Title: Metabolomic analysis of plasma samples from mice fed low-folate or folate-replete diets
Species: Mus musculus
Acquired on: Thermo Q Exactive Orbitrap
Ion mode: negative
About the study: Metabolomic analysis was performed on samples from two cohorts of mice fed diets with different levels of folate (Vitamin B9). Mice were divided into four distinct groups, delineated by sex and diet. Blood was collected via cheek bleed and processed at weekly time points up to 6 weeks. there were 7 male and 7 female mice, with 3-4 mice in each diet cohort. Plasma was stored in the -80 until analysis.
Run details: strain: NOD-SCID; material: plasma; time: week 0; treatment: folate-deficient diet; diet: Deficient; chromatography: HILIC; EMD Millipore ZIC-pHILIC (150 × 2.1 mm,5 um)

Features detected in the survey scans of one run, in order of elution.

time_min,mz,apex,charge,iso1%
8.56,255.882,1.2e5,-,-
8.56,173.009,1.1e5,-,-
8.56,142.999,1.0e5,-,-
8.56,256.879,9.9e4,-,-
8.56,410.837,9.9e4,-,-
8.56,183.067,8.3e4,-,-
8.56,152.872,7.9e4,-,-
8.56,334.857,7.7e4,-,-
8.56,732.066,7.6e4,-,-
8.56,312.852,6.5e4,-,-
8.56,730.068,6.4e4,-,-
8.56,204.031,5.8e4,-,-
8.56,208.986,5.4e4,-,-
8.56,285.046,5.2e4,-,-
8.56,201.802,4.4e4,-,-
8.58,136.878,4.7e5,-,-
8.58,114.031,2.1e5,-,-
8.58,140.873,1.7e5,-,-
8.58,359.158,1.6e5,-,-
8.58,358.856,1.1e5,-,-
8.58,99.009,9.9e4,-,-
8.58,270.899,8.8e4,-,-
8.58,141.092,8.7e4,-,-
8.58,196.834,6.0e4,-,-
8.58,172.842,5.8e4,-,-
8.58,245.103,5.5e4,-,-
8.58,195.011,5.3e4,-,-
8.58,329.153,5.2e4,-,-
8.58,303.120,5.1e4,-,-
8.58,242.104,4.5e4,-,-
8.60,138.876,5.4e5,-,-
8.60,268.902,2.0e5,-,-
8.60,217.048,1.4e5,-,-
8.60,217.108,1.1e5,-,-
8.60,311.125,1.1e5,-,-
8.60,338.958,9.9e4,-,-
8.60,648.146,8.6e4,-,-
8.60,336.960,7.6e4,-,-
8.60,175.829,5.7e4,-,-
8.60,264.758,5.4e4,-,-
8.60,145.062,5.2e4,-,-
8.60,72.240,4.3e4,-,-
8.62,258.921,4.8e5,-,-
8.62,209.935,3.8e5,1,13
8.62,336.899,2.7e5,1,31
8.62,276.932,2.2e5,-,-
8.62,329.923,1.6e5,-,-
8.62,257.925,1.4e5,-,-
8.62,442.932,9.9e4,-,-
8.62,888.222,9.8e4,-,-
8.62,174.840,9.0e4,-,-
8.62,275.936,8.0e4,-,-
8.62,335.903,7.5e4,-,-
8.62,417.180,7.3e4,-,-
8.62,302.035,5.1e4,-,-
8.62,176.837,5.0e4,-,-
8.62,219.046,4.8e4,-,-
8.62,247.041,4.6e4,-,-
8.62,260.918,4.5e4,-,-
8.64,198.955,2.7e5,-,-
8.64,311.913,2.0e5,-,-
8.64,320.093,1.1e5,-,-
8.64,258.099,1.0e5,-,-
8.64,361.961,1.0e5,-,-
8.64,288.121,9.4e4,-,-
8.64,259.921,8.6e4,-,-
8.64,212.929,8.6e4,-,-
8.64,440.934,8.0e4,-,-
8.64,366.887,6.5e4,-,-
8.64,252.942,5.4e4,-,-
8.64,164.840,4.4e4,-,-
8.64,277.932,4.4e4,-,-
8.64,135.895,4.3e4,-,-
8.66,330.084,3.1e5,1,16
8.66,203.104,3.1e5,-,-
8.66,364.955,2.9e5,-,-
8.66,287.912,2.4e5,-,-
8.66,362.957,2.2e5,-,-
8.66,233.924,2.1e5,-,-
8.66,363.959,1.0e5,-,-
8.66,289.909,9.8e4,-,-
8.66,349.070,8.2e4,-,-
8.66,463.985,7.7e4,-,-
8.66,173.958,6.9e4,-,-
8.66,266.804,6.9e4,-,-
8.66,269.014,6.8e4,-,-
8.66,361.975,6.5e4,-,-
8.66,110.926,6.2e4,-,-
8.66,290.906,5.7e4,-,-
8.66,154.881,4.5e4,-,-
8.66,542.959,4.5e4,-,-
8.68,360.011,5.2e5,-,-
8.68,438.985,3.0e5,1,22
8.68,244.119,2.2e5,-,-
8.68,234.922,1.5e5,-,-
8.68,364.890,1.4e5,-,-
8.68,275.054,1.4e5,-,-
8.68,406.903,1.2e5,-,-
8.68,464.981,9.4e4,-,-
8.68,172.073,8.6e4,-,-
8.68,437.989,8.5e4,-,-
8.68,306.013,8.5e4,-,-
8.68,197.958,8.2e4,-,-
8.68,449.030,8.1e4,-,-
8.68,148.864,7.6e4,-,-
8.68,421.931,6.9e4,-,-
8.68,387.005,6.7e4,-,-
8.68,398.982,5.6e4,-,-
8.68,553.004,5.4e4,-,-
8.68,346.880,5.1e4,-,-
8.68,198.061,4.9e4,-,-
8.68,368.994,4.7e4,-,-
8.70,265.020,1.5e5,-,-
8.70,549.057,1.5e5,1,24
8.70,71.014,1.4e5,-,-
8.70,792.536,1.2e5,1,50
8.70,292.892,1.1e5,-,-
8.70,396.984,1.1e5,-,-
8.70,310.903,1.0e5,-,-
8.70,548.060,9.3e4,-,-
8.70,346.891,6.3e4,-,-
8.70,250.145,5.5e4,-,-
8.70,370.988,5.0e4,-,-
8.70,446.971,4.8e4,-,-
8.70,420.975,4.7e4,-,-
8.72,196.065,5.4e5,-,-
8.72,189.088,2.0e5,-,-
8.72,96.922,1.8e5,-,-
8.72,134.884,1.5e5,-,-
8.72,236.078,1.2e5,-,-
8.72,284.125,7.0e4,-,-
8.72,223.009,6.4e4,-,-
8.72,469.086,5.4e4,-,-
8.74,280.104,5.5e5,-,-
8.74,470.083,3.8e5,-,-
8.74,250.094,3.2e5,1,11
8.74,146.867,2.1e5,-,-
8.74,290.089,1.6e5,-,-
8.74,285.115,8.8e4,-,-
8.74,233.044,8.2e4,-,-
8.74,363.972,7.5e4,-,-
8.74,323.001,7.1e4,-,-
8.74,447.032,6.5e4,-,-
8.74,102.020,6.3e4,-,-
8.74,159.845,5.2e4,-,-
8.74,370.869,4.7e4,-,-
8.76,506.060,3.1e5,-,-
8.76,117.019,2.3e5,-,-
8.76,144.870,1.9e5,-,-
8.76,160.062,1.4e5,-,-
8.76,268.801,1.3e5,-,-
8.76,142.051,1.2e5,-,-
8.76,110.899,1.1e5,-,-
8.76,270.798,9.6e4,-,-
8.76,277.051,8.9e4,-,-
8.76,241.029,8.5e4,-,-
8.76,164.837,6.1e4,-,-
8.78,308.099,4.3e5,1,13
8.78,129.020,3.7e5,-,-
8.78,275.000,1.9e5,-,-
8.78,172.098,1.6e5,-,-
8.78,379.070,1.4e5,-,-
8.78,304.017,1.3e5,-,-
8.78,150.887,1.2e5,-,-
8.78,313.057,1.2e5,-,-
8.78,157.051,1.1e5,-,-
8.78,427.061,1.0e5,-,-
8.78,152.884,1.0e5,-,-
8.78,216.947,8.4e4,-,-
8.78,431.099,7.2e4,-,-
8.78,137.025,7.0e4,-,-
8.78,162.843,6.2e4,-,-
8.78,83.025,4.8e4,-,-
8.78,378.073,4.2e4,-,-
8.80,217.019,2.7e5,-,-
8.80,403.083,2.2e5,1,21
8.80,213.972,2.0e5,-,-
8.80,228.994,1.9e5,-,-
8.80,129.056,1.3e5,-,-
8.80,105.019,1.0e5,-,-
8.80,424.068,1.0e5,-,-
8.80,235.171,9.7e4,-,-
8.80,116.035,9.5e4,-,-
8.80,108.902,9.5e4,-,-
8.80,88.004,8.9e4,-,-
8.80,217.114,8.3e4,-,-
8.80,136.034,6.0e4,-,-
8.80,197.068,5.5e4,-,-
8.82,134.895,3.9e5,-,-
8.82,211.974,2.9e5,-,-
8.82,138.860,2.9e5,-,-
8.82,425.065,2.6e5,-,-
8.82,217.021,2.3e5,-,-
8.82,160.842,2.0e5,-,-
8.82,173.829,1.4e5,-,-
8.82,216.944,1.0e5,-,-
8.82,158.082,9.2e4,-,-
8.82,483.023,7.9e4,-,-
8.82,216.088,7.0e4,-,-
8.82,146.046,6.0e4,-,-
